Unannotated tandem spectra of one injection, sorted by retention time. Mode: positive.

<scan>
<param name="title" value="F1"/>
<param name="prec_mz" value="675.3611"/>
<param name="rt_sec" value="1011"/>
<mz_array>365.1144 405.2263 639.3314 675.3576</mz_array>
<intensity_array>0.045 0.032 0.079 1.000</intensity_array>
</scan>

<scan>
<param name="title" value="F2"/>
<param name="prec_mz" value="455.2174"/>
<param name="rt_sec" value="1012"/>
<mz_array>84.0520 140.0724 198.1019 213.1157 296.1477 393.2088 437.2235</mz_array>
<intensity_array>0.055 0.212 0.168 0.087 0.206 0.119 1.000</intensity_array>
</scan>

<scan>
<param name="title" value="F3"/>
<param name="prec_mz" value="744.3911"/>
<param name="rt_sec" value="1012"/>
<mz_array>261.1240 279.1302 279.1577 325.1812 353.1692 353.1851 460.1608 466.2486 708.2971 726.4061 744.3804</mz_array>
<intensity_array>0.092 1.000 0.048 0.335 0.188 0.081 0.061 0.293 0.152 0.154 0.371</intensity_array>
</scan>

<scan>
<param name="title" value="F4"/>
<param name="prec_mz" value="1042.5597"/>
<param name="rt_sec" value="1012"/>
<mz_array>183.1481 549.3003 593.3057 606.3274 651.2098 693.3772 746.3794 746.4083 803.4702 842.4612 877.4696 877.4984 1042.5573</mz_array>
<intensity_array>0.047 0.204 0.271 0.171 0.053 0.055 0.057 0.038 0.079 0.020 0.144 0.175 1.000</intensity_array>
</scan>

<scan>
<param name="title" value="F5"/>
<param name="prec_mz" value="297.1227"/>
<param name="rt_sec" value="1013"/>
<mz_array>55.0577 67.0508 73.0476 133.0814 142.0635 146.0507 160.0732 165.0631 178.9890 179.0047 180.0792 187.0853 190.0695 190.9976 192.9796 205.0163 207.0202 207.0339 248.9880 255.1079 265.0145 281.0473</mz_array>
<intensity_array>0.047 0.097 0.175 0.054 0.056 0.057 0.297 0.040 0.042 0.084 0.063 0.536 0.065 0.468 0.066 0.214 0.045 0.057 1.000 0.126 0.944 0.918</intensity_array>
</scan>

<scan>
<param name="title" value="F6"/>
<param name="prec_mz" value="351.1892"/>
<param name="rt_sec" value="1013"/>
<mz_array>105.0647 107.0544 122.0573 123.0706 132.0869 134.0608 135.0463 138.0853 152.1092 177.1172 178.0858 204.0258 206.1338 220.0935 231.0913 232.0899 234.0905 287.0981 305.0833 305.1547 333.1790 351.1868</mz_array>
<intensity_array>0.068 0.069 0.221 0.148 0.115 0.193 0.464 0.098 0.226 0.177 0.089 0.143 0.143 0.296 0.101 0.203 0.051 0.226 0.116 0.233 1.000 0.562</intensity_array>
</scan>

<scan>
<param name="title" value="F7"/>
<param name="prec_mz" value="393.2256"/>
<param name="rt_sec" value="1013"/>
<mz_array>70.0666 86.0920 86.1001 114.0537 120.0789 121.0296 137.0950 143.0855 149.0179 150.0271 163.0364 200.1379 221.0771 233.1565 234.1542 241.2045 251.1837 262.1652 269.1863 297.1795</mz_array>
<intensity_array>0.197 0.191 0.082 0.063 1.000 0.097 0.207 0.282 0.216 0.180 0.226 0.083 0.088 0.090 0.180 0.091 0.420 0.286 0.580 0.609</intensity_array>
</scan>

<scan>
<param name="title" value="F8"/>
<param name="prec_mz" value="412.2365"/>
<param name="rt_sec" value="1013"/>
<mz_array>70.0654 83.0843 86.0987 91.0518 97.1027 125.0964 151.0777 171.0962 171.1066 193.1090 216.0915 277.2113 394.1918 412.2327</mz_array>
<intensity_array>0.028 0.015 0.031 0.048 0.049 0.168 0.041 0.065 0.065 0.023 0.049 0.083 0.149 1.000</intensity_array>
</scan>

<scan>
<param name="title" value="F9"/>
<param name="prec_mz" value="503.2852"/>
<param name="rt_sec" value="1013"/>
<mz_array>72.0843 120.0743 134.0450 136.0766 162.0870 190.0874 215.1341 244.1096 261.1539 289.1539 296.1268 360.2353 388.2245 396.1131 457.1653 468.1783 485.2340 503.2898</mz_array>
<intensity_array>0.474 0.097 0.051 0.137 0.168 0.182 0.302 0.184 0.143 1.000 0.152 0.502 0.261 0.176 0.251 0.127 0.194 0.462</intensity_array>
</scan>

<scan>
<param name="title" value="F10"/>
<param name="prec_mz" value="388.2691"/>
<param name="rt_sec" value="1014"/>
<mz_array>72.0809 73.0485 107.0464 129.0535 176.0325 211.0593 222.9245 248.9803 250.9617 265.0273 266.9973 268.9919 275.1032 352.2650 355.0669 355.0897 371.0892</mz_array>
<intensity_array>0.107 0.152 0.041 0.150 0.053 0.077 0.138 0.302 0.345 0.086 1.000 0.065 0.405 0.099 0.633 0.087 0.051</intensity_array>
</scan>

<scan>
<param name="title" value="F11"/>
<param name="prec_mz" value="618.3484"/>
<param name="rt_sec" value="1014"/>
<mz_array>70.0670 86.0972 141.0737 182.0812 195.0841 197.1197 197.1356 213.1269 215.1380 243.1229 263.1179 263.1405 279.1348 338.2114 356.2167 376.2274 390.1656</mz_array>
<intensity_array>0.162 0.112 0.076 0.098 0.090 0.090 0.045 0.047 0.471 0.188 0.156 1.000 0.309 0.118 0.319 0.094 0.127</intensity_array>
</scan>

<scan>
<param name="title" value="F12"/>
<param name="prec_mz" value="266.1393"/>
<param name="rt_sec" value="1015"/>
<mz_array>54.8944 55.0575 72.0831 77.0402 79.0537 103.0537 105.0646 121.0632 220.0824 220.1308</mz_array>
<intensity_array>0.044 0.217 1.000 0.126 0.052 0.364 0.060 0.183 0.068 0.362</intensity_array>
</scan>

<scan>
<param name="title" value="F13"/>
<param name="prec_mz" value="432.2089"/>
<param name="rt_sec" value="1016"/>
<mz_array>120.0786 140.0778 180.0992 231.1697 239.1389 267.1277 273.1609 319.1155</mz_array>
<intensity_array>0.102 0.331 0.250 0.426 0.577 0.305 0.308 1.000</intensity_array>
</scan>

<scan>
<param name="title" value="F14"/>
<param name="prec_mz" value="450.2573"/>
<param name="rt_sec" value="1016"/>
<mz_array>81.0370 86.0947 119.0488 121.0658 132.0852 136.0749 145.0591 162.1120 167.0705 177.0516 178.0828 189.0884 201.0858 249.0884 261.1118 291.1802 295.1660 295.2036 304.0933 348.1827 404.2042 450.2562</mz_array>
<intensity_array>0.157 0.130 0.089 0.077 0.120 1.000 0.112 0.059 0.120 0.124 0.202 0.096 0.148 0.110 0.150 0.595 0.540 0.080 0.162 0.087 0.047 0.667</intensity_array>
</scan>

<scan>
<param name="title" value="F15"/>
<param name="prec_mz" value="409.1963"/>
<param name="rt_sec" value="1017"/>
<mz_array>84.0480 86.0980 121.0716 148.0607 196.0776 218.0452 234.1482 248.1350 262.1446 295.1686 296.1634</mz_array>
<intensity_array>0.051 0.269 0.051 0.118 0.095 0.043 1.000 0.046 0.125 0.067 0.088</intensity_array>
</scan>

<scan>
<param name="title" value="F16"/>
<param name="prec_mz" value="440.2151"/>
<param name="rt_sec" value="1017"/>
<mz_array>86.0959 184.0545 230.0808 309.1086 309.1396 327.1255 343.1562 343.1736</mz_array>
<intensity_array>0.196 0.286 1.000 0.278 0.371 0.191 0.928 0.586</intensity_array>
</scan>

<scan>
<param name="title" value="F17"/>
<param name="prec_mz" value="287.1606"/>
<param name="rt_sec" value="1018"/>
<mz_array>57.0729 67.0540 72.0826 85.0652 86.0987 128.1104 131.0631 131.0882 132.1057 136.1022 147.0863 156.1026 169.0828 184.1360 223.1206 225.1436 239.1488</mz_array>
<intensity_array>0.355 0.050 0.415 0.226 1.000 0.486 0.094 0.047 0.188 0.143 0.050 0.204 0.159 0.721 0.122 0.061 0.063</intensity_array>
</scan>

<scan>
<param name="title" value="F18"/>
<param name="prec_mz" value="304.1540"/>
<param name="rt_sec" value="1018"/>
<mz_array>69.0750 105.0670 113.0590 117.0621 121.0619 129.0682 131.0874 132.0900 145.0634 146.0918 160.1094 161.1208 184.1033 184.1344 188.1507 202.1225 234.1442 240.1024</mz_array>
<intensity_array>0.060 0.074 0.154 0.236 0.160 0.247 0.332 0.125 0.087 0.570 0.184 0.276 0.098 0.492 0.548 0.413 1.000 0.225</intensity_array>
</scan>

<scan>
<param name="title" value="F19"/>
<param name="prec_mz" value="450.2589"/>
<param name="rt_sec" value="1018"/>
<mz_array>72.0833 116.0748 136.0673 136.0796 167.0693 178.0766 178.0891 291.1143 291.1357 319.1591 334.1838 404.1220 432.2609</mz_array>
<intensity_array>0.299 0.095 0.206 0.514 0.456 0.353 1.000 0.602 0.451 0.472 0.483 0.532 0.733</intensity_array>
</scan>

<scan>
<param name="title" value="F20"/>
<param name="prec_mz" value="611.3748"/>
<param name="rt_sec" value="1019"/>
<mz_array>72.0821 73.0499 86.0989 222.0783 231.0861 267.0001 268.0062 282.0394 313.0612 326.9634 355.0731 356.0726 381.2079 385.9526 400.9983 455.1612 466.2370 478.7652 479.2038 480.2841 514.2069 611.3686</mz_array>
<intensity_array>0.082 0.144 0.134 0.179 0.110 0.551 0.118 0.081 0.128 0.131 0.454 1.000 0.353 0.142 0.072 0.103 0.156 0.158 0.158 0.211 0.109 0.357</intensity_array>
</scan>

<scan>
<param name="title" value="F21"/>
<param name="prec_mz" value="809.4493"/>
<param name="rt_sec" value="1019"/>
<mz_array>478.2666 503.2792 531.2753 549.2999 616.3741 616.4067 637.2456 662.3812 809.4603</mz_array>
<intensity_array>0.017 0.018 0.046 0.097 0.059 0.088 0.040 0.305 1.000</intensity_array>
</scan>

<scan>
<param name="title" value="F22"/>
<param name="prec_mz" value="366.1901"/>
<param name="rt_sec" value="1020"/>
<mz_array>222.1120 267.1181 348.1863</mz_array>
<intensity_array>0.166 1.000 0.234</intensity_array>
</scan>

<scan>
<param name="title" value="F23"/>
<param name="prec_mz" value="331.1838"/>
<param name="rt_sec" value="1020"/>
<mz_array>70.0652 72.0840 91.0520 98.9857 102.0540 123.0850 132.0830 160.0737 161.0572 183.1079 229.1390 257.1216 257.1375 313.0325</mz_array>
<intensity_array>0.175 0.498 0.240 1.000 0.085 0.093 0.289 0.424 0.213 0.453 0.507 0.134 0.403 0.296</intensity_array>
</scan>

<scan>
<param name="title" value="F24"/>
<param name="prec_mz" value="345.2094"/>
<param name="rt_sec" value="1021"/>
<mz_array>79.0528 91.0513 103.0583 107.0859 117.0644 142.0628 152.0621 152.1048 173.0633 181.0636 200.1058 221.0835 327.0629 328.0948 345.2043</mz_array>
<intensity_array>0.042 0.090 0.144 0.049 0.715 0.225 0.175 0.116 0.124 0.191 1.000 0.211 0.256 0.256 0.263</intensity_array>
</scan>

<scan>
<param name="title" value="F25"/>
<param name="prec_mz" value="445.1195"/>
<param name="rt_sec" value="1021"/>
<mz_array>70.0708 73.0488 120.0825 130.0641 200.1101 236.0727 265.0616 280.1028 295.1491 311.1402 324.9874 332.0999 341.0103 341.0281 410.2775 427.3543</mz_array>
<intensity_array>0.082 0.757 0.431 0.337 0.139 0.454 0.160 0.494 0.169 0.347 0.710 0.179 1.000 0.182 0.997 0.814</intensity_array>
</scan>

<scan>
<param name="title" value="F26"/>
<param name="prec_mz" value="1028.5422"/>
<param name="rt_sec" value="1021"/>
<mz_array>240.1336 381.2569 384.1815 387.1978 405.2113 409.2476 455.2303 492.2691 510.2626 510.2949 519.2407 606.3038 606.3426 624.3260 721.3598 733.3613 733.4044 775.3840 792.4093 863.4684 1011.4882 1028.5427</mz_array>
<intensity_array>0.043 0.057 0.036 0.054 0.272 0.117 0.033 0.152 0.048 0.083 0.031 0.045 0.053 0.099 0.041 0.066 0.041 0.085 0.086 0.620 0.102 1.000</intensity_array>
</scan>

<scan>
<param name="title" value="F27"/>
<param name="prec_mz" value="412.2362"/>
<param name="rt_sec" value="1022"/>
<mz_array>67.0557 71.0827 81.0720 95.0885 99.0827 132.1024 137.1382 151.1112 152.1109 163.1127 244.1028 261.2305 277.2169 279.2294 325.0638 341.1781 394.1329</mz_array>
<intensity_array>0.179 0.154 0.098 0.107 0.073 0.167 0.043 0.134 0.045 0.093 0.342 0.118 0.394 1.000 0.131 0.067 0.434</intensity_array>
</scan>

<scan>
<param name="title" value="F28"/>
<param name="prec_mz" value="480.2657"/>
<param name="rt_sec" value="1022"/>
<mz_array>86.0976 254.0971 281.0449 308.0599 331.0952 349.1671 367.1756 381.2008 462.1935</mz_array>
<intensity_array>0.051 0.218 0.092 0.048 0.050 0.153 0.157 0.080 1.000</intensity_array>
</scan>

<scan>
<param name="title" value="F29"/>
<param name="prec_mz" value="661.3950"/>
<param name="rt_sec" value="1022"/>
<mz_array>144.0998 210.0887 241.1529 529.1956 563.2048 661.3990</mz_array>
<intensity_array>0.093 0.064 1.000 0.102 0.079 0.228</intensity_array>
</scan>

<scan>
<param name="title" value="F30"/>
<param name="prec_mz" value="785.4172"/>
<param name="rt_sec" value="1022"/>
<mz_array>70.0744 120.0769 226.1177 233.1708 283.1469 367.2014 368.2166 396.2218 396.2440 469.2404 526.2668 561.2957 583.2640 583.2968 592.3438 620.3156 620.3371 620.3624 626.3325 654.2963 654.3484 767.3857</mz_array>
<intensity_array>0.179 0.132 0.161 0.428 0.157 0.665 0.154 0.638 0.372 0.174 0.858 0.316 0.226 1.000 0.650 0.133 0.233 0.731 0.201 0.205 0.683 0.777</intensity_array>
</scan>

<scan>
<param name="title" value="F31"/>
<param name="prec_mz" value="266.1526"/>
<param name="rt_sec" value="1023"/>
<mz_array>103.0553 119.0439 121.0619 139.0444 145.0616 151.0448 164.0657 165.0632 166.0665 167.0723 168.0776 168.0860 194.0900 196.0724 266.1508</mz_array>
<intensity_array>0.080 0.049 0.099 0.106 0.081 0.055 0.115 0.216 0.087 0.953 0.189 0.058 0.156 1.000 0.658</intensity_array>
</scan>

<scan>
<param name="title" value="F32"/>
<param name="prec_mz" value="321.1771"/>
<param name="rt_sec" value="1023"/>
<mz_array>120.0778 217.0938 261.1278 293.0905</mz_array>
<intensity_array>0.640 0.215 0.472 1.000</intensity_array>
</scan>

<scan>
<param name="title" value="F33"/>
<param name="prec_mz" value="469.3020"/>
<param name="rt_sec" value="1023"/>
<mz_array>86.0986 132.1023 133.0676 136.0709 165.0578 175.0461 197.1203 218.1086 225.1160 227.0810 241.1531 245.1769 288.0927 338.2046 423.2824 451.1683</mz_array>
<intensity_array>1.000 0.428 0.082 0.041 0.182 0.094 0.124 0.209 0.160 0.053 0.110 0.193 0.181 0.521 0.146 0.151</intensity_array>
</scan>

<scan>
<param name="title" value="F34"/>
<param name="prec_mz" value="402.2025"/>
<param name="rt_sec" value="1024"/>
<mz_array>70.0674 84.0446 91.0541 120.0823 144.1021 186.0835 231.1143 280.1133</mz_array>
<intensity_array>0.409 0.056 0.050 0.448 1.000 0.059 0.337 0.053</intensity_array>
</scan>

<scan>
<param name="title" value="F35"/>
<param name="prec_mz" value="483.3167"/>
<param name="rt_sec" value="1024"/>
<mz_array>72.0824 86.1001 116.0709 128.1059 156.0955 227.1714 229.1539 255.1672 293.2220 303.2411 303.2681 321.2518 340.2440 368.2390 368.2602 439.2078 483.3158</mz_array>
<intensity_array>0.288 0.146 0.141 0.148 0.123 0.079 0.119 1.000 0.202 0.068 0.137 0.070 0.048 0.226 0.201 0.082 0.432</intensity_array>
</scan>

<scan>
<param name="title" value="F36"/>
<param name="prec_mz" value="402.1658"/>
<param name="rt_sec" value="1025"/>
<mz_array>70.0659 120.0825 144.1025 152.0685 163.0766 186.0892 224.0754 229.0610 231.1070 231.1211 259.1043 354.1077</mz_array>
<intensity_array>0.409 0.423 1.000 0.067 0.046 0.203 0.041 0.041 0.206 0.150 0.058 0.051</intensity_array>
</scan>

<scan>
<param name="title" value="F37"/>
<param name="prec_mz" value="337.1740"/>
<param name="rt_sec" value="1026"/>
<mz_array>69.0749 86.0950 119.0832 134.0961 165.0714 174.8772 200.0663 234.1457 251.1596 337.1709</mz_array>
<intensity_array>0.163 0.303 0.107 0.303 0.042 0.043 0.185 1.000 0.155 0.270</intensity_array>
</scan>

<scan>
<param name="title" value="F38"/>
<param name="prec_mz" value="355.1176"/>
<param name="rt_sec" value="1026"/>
<mz_array>73.0469 73.0607 81.0694 105.0662 116.0778 123.0427 137.0635 137.0778 137.1365 152.0594 180.0632 187.0707 196.1332 203.0816 250.9550 251.1138 256.1110 265.1339 266.9958 278.1163 299.2326 301.1337</mz_array>
<intensity_array>0.495 0.110 0.174 0.264 0.208 0.214 0.528 0.151 0.226 0.397 0.346 0.176 0.271 0.092 0.408 0.510 0.309 0.210 1.000 0.430 0.223 0.335</intensity_array>
</scan>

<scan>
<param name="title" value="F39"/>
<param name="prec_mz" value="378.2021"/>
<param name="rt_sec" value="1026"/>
<mz_array>55.0588 69.0732 70.0678 116.0717 122.0538 122.0605 134.0604 150.0578 167.0719 176.0708 182.0923 202.0201 207.1513 207.1614 247.0711 272.1657 289.1559 301.1031 304.2003 332.0869 352.1373</mz_array>
<intensity_array>0.151 0.170 0.342 0.660 0.338 0.169 0.177 1.000 0.396 0.541 0.413 0.580 0.294 0.220 0.642 0.673 0.347 0.354 0.178 0.186 0.574</intensity_array>
</scan>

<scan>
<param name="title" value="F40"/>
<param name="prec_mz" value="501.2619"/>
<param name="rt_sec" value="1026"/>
<mz_array>70.0639 70.0688 71.0694 120.0781 120.0869 121.0805 144.1010 145.1080 245.1384 291.1729 292.1743 293.1756 307.1810 347.1550 483.2188 483.2420</mz_array>
<intensity_array>0.048 0.301 0.073 0.142 0.189 0.158 1.000 0.363 0.090 0.294 0.638 0.836 0.050 0.161 0.063 0.126</intensity_array>
</scan>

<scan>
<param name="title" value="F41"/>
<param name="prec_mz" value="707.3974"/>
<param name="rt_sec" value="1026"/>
<mz_array>86.0983 130.0882 166.0838 243.1693 271.1706 272.1425 272.1617 328.1776 328.1970 362.2095 383.1061 395.2569 413.2642 413.3058 419.2474 441.2493 441.2843 524.3003 542.3245 689.2732 689.3849</mz_array>
<intensity_array>0.066 0.461 0.061 0.835 0.413 0.197 0.236 0.817 0.648 0.341 0.187 0.047 0.388 0.145 0.366 0.075 0.902 0.382 1.000 0.376 0.251</intensity_array>
</scan>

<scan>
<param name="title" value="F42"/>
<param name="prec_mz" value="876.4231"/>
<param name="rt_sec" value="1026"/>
<mz_array>115.0363 217.1322 275.1435 341.1440 359.1697 360.1443 360.1644 488.2071 489.2620 505.2298 505.2549 505.2714 521.2502 592.1081 614.3006 616.3153 702.3188 817.4351 876.4191</mz_array>
<intensity_array>0.058 0.279 0.134 0.050 0.563 0.205 0.154 0.537 0.358 1.000 0.759 0.121 0.062 0.066 0.201 0.335 0.286 0.154 0.400</intensity_array>
</scan>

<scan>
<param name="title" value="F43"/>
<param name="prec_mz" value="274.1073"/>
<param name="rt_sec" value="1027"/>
<mz_array>69.0726 79.0545 81.0726 93.0559 94.0654 128.0601 129.0723 139.0598 161.1343 201.0466 228.0999 274.1111</mz_array>
<intensity_array>0.057 0.081 0.041 0.066 0.044 0.077 0.182 0.121 0.116 1.000 0.448 0.076</intensity_array>
</scan>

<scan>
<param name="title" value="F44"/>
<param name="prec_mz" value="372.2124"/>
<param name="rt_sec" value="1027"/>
<mz_array>73.0481 74.0489 101.0606 198.0939 223.9294 240.1035 248.9894 249.9872 250.9704 251.9681 259.0976 265.0209 266.0132 266.9998 267.9993 268.9809 281.0478 282.0500 354.1822 355.1123 356.0633 356.0779</mz_array>
<intensity_array>0.323 0.061 0.086 0.054 0.078 0.088 0.135 0.346 0.294 0.473 0.076 0.139 0.202 0.643 1.000 0.062 0.143 0.224 0.054 0.054 0.152 0.285</intensity_array>
</scan>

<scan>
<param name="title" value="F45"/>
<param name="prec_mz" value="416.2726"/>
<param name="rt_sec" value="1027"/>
<mz_array>69.0767 72.0845 86.0986 101.0584 120.0818 158.1112 158.1165 211.0707 222.1225 257.0866 340.1453</mz_array>
<intensity_array>0.412 1.000 0.345 0.374 0.407 0.779 0.468 0.180 0.369 0.795 0.914</intensity_array>
</scan>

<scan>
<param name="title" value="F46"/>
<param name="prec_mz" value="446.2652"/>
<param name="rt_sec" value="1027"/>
<mz_array>55.0552 72.0840 159.0771 171.1471 199.1406 248.1361 341.1338 342.0225 402.2050 410.1689</mz_array>
<intensity_array>0.147 0.168 0.332 0.603 0.557 0.104 0.122 0.365 0.528 1.000</intensity_array>
</scan>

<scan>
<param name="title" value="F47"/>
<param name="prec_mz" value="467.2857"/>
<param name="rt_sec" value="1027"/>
<mz_array>70.0680 86.0956 144.1026 183.1503 193.1318 196.0809 197.1297 211.1445 211.1654 249.0684 250.0974 257.1888 294.9698 324.2304 377.1479 467.2890</mz_array>
<intensity_array>0.359 0.070 1.000 0.668 0.141 0.142 0.142 0.696 0.147 0.120 0.160 0.365 0.130 0.707 0.147 0.164</intensity_array>
</scan>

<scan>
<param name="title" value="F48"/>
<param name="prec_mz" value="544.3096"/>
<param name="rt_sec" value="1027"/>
<mz_array>70.0686 120.0821 144.1006 209.0899 227.0354 243.1748 291.1674 481.2527 499.1892 499.2144 499.2443 499.2670 544.3069</mz_array>
<intensity_array>0.099 0.273 0.653 0.075 0.057 0.044 1.000 0.041 0.063 0.063 0.472 0.294 0.340</intensity_array>
</scan>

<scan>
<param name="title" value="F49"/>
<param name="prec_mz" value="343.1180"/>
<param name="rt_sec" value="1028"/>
<mz_array>55.0620 81.0720 91.0540 101.0258 119.0538 147.1214 151.0743 153.0671 171.1148 186.1108 199.9994 206.0884 207.0920 297.1346 328.0527</mz_array>
<intensity_array>0.107 0.056 0.138 0.062 0.237 0.050 1.000 0.230 0.081 0.056 0.117 0.119 0.089 0.143 0.150</intensity_array>
</scan>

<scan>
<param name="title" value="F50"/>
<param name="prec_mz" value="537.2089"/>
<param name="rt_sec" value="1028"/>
<mz_array>86.0976 147.0603 187.1084 281.0546 282.0529 326.9647 339.2531 493.2428 504.0916 504.1205 519.1849 537.2076</mz_array>
<intensity_array>0.062 0.181 0.023 0.209 0.209 0.060 0.122 0.147 0.112 0.149 0.113 1.000</intensity_array>
</scan>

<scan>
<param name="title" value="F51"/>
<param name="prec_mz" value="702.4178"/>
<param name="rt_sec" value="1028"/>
<mz_array>70.0691 168.0677 169.0966 183.1467 211.1406 233.1707 270.1371 282.1752 282.1900 325.2230 353.2101 379.2365 430.2270 571.3195 658.3149 684.3376 702.4119</mz_array>
<intensity_array>0.015 0.035 0.023 0.073 0.052 0.028 0.059 0.030 0.106 0.049 0.051 0.088 0.037 0.086 0.046 0.094 1.000</intensity_array>
</scan>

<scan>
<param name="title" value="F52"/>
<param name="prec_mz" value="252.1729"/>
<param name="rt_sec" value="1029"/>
<mz_array>77.0380 84.9607 122.0452 165.0651 191.0721 193.0925 194.0972 194.1026 206.0906 208.1170 209.1191 218.0858 220.1086 221.1197 222.1237 236.1410 237.1466 237.1603</mz_array>
<intensity_array>0.045 0.063 0.169 0.044 0.176 0.047 0.047 0.095 0.207 0.184 0.074 0.100 0.530 0.202 0.556 1.000 0.247 0.079</intensity_array>
</scan>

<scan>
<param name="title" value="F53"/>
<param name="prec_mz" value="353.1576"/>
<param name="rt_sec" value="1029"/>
<mz_array>120.0755 146.0671 150.0613 165.0687 195.1039 251.0971 307.1465</mz_array>
<intensity_array>0.208 0.459 0.466 0.489 0.531 0.904 1.000</intensity_array>
</scan>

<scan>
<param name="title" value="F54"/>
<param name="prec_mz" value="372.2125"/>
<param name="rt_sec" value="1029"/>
<mz_array>73.0467 74.0495 147.0537 149.0427 178.9637 222.9305 223.9347 240.0958 248.9921 250.9693 251.9642 266.0010 266.0212 267.0001 267.9992 269.9776 281.0401 282.0529 354.1764 355.0658 356.0685 372.2173</mz_array>
<intensity_array>0.358 0.222 0.117 0.103 0.097 0.117 0.162 0.093 0.333 0.315 0.658 0.098 0.256 0.451 1.000 0.149 0.101 0.354 0.102 0.091 0.625 0.163</intensity_array>
</scan>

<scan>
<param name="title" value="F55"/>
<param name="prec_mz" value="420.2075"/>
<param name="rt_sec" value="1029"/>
<mz_array>86.1015 116.0626 131.0486 131.0898 137.0638 141.0687 189.0942 201.0935 201.1045 207.0640 217.0886 219.0622 219.0970 249.0884 261.1087 261.1237 305.1451 316.0911 344.1103 402.1611 420.2097</mz_array>
<intensity_array>0.168 0.117 0.083 0.248 0.042 0.086 0.149 0.410 0.051 0.208 0.213 0.107 0.802 0.057 0.349 0.642 0.252 0.129 0.134 0.217 1.000</intensity_array>
</scan>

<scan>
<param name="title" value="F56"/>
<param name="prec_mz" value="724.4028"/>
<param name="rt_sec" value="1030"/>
<mz_array>120.0841 186.0919 228.1297 254.1524 261.1637 262.1151 305.1554 350.2040 360.1820 375.2003 401.2108 418.2339 418.2583 446.2196 446.2351 446.2538 531.3224 559.3093 559.3254 706.1541 706.4279 724.4084</mz_array>
<intensity_array>0.058 0.107 0.079 0.230 0.085 0.064 0.138 0.074 0.050 0.127 0.079 0.161 0.148 0.083 0.055 0.055 0.166 0.373 0.093 0.070 0.140 1.000</intensity_array>
</scan>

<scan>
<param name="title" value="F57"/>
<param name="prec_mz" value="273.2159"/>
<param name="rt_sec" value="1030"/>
<mz_array>69.0686 71.0530 72.9366 83.0497 86.0975 91.0567 95.0844 97.0646 127.0535 128.0613 135.1228 160.1317 167.0683 255.1791</mz_array>
<intensity_array>0.097 0.098 0.199 0.053 1.000 0.389 0.057 0.115 0.131 0.593 0.203 0.221 0.226 0.279</intensity_array>
</scan>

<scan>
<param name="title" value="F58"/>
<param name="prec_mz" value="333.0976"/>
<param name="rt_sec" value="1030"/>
<mz_array>65.0364 95.0514 105.0715 108.0168 110.0400 112.0387 115.0507 123.0470 137.0580 145.0854 151.0391 153.0679 176.0709 181.0439 230.1220 238.0882 243.0846</mz_array>
<intensity_array>0.075 0.090 0.190 0.096 0.097 0.098 0.099 0.120 0.144 0.111 1.000 0.115 0.082 0.913 0.187 0.190 0.289</intensity_array>
</scan>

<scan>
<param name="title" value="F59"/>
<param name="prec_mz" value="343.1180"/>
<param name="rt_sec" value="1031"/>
<mz_array>67.0580 69.0725 77.0412 79.0570 81.0701 91.0537 101.0216 117.0675 151.0749 165.0733 269.1579 297.1296 311.0953</mz_array>
<intensity_array>0.227 0.173 0.122 0.139 0.281 0.331 0.104 0.075 1.000 0.045 0.171 0.119 0.245</intensity_array>
</scan>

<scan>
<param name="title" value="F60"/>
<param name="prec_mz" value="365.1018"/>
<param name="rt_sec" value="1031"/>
<mz_array>91.0560 103.0551 132.0789 136.0817 174.0617 175.0611 176.0999 178.0926 183.0735 198.0919 199.0962 237.0864 347.1485 365.0973</mz_array>
<intensity_array>0.088 0.125 0.106 0.143 0.081 0.081 0.122 0.123 0.083 0.086 0.476 0.142 1.000 0.293</intensity_array>
</scan>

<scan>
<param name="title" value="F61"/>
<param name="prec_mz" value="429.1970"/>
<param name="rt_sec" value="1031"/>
<mz_array>69.0727 72.0831 196.0770 201.0855 220.1194 220.1302 261.0925 267.1739 383.1495 383.1735 411.2221</mz_array>
<intensity_array>0.045 0.274 0.301 0.076 0.239 0.239 0.087 0.176 0.421 1.000 0.982</intensity_array>
</scan>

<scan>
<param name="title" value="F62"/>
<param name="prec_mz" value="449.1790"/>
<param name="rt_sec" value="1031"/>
<mz_array>167.0738 181.0484 193.0886 208.1010 233.0888 288.1621 403.1154 431.1802</mz_array>
<intensity_array>0.062 0.842 0.134 0.278 0.147 0.245 0.290 1.000</intensity_array>
</scan>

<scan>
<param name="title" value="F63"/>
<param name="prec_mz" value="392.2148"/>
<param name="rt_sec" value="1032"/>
<mz_array>66.0482 71.0871 72.0842 86.0945 108.0440 120.0820 149.0226 150.0299 219.0185 219.1518 247.1335 356.1625 374.2416 377.1261</mz_array>
<intensity_array>0.064 0.174 0.108 0.109 0.041 0.151 1.000 0.550 0.116 0.087 0.062 0.074 0.076 0.114</intensity_array>
</scan>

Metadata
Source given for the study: vinegar
MS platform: Agilent 5977B,  TripleTOF5600
Sample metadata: material: commercial vinegar
Study: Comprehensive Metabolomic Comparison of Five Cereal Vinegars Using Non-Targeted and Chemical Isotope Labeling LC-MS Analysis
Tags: GC-MS, LC-MS
MassIVE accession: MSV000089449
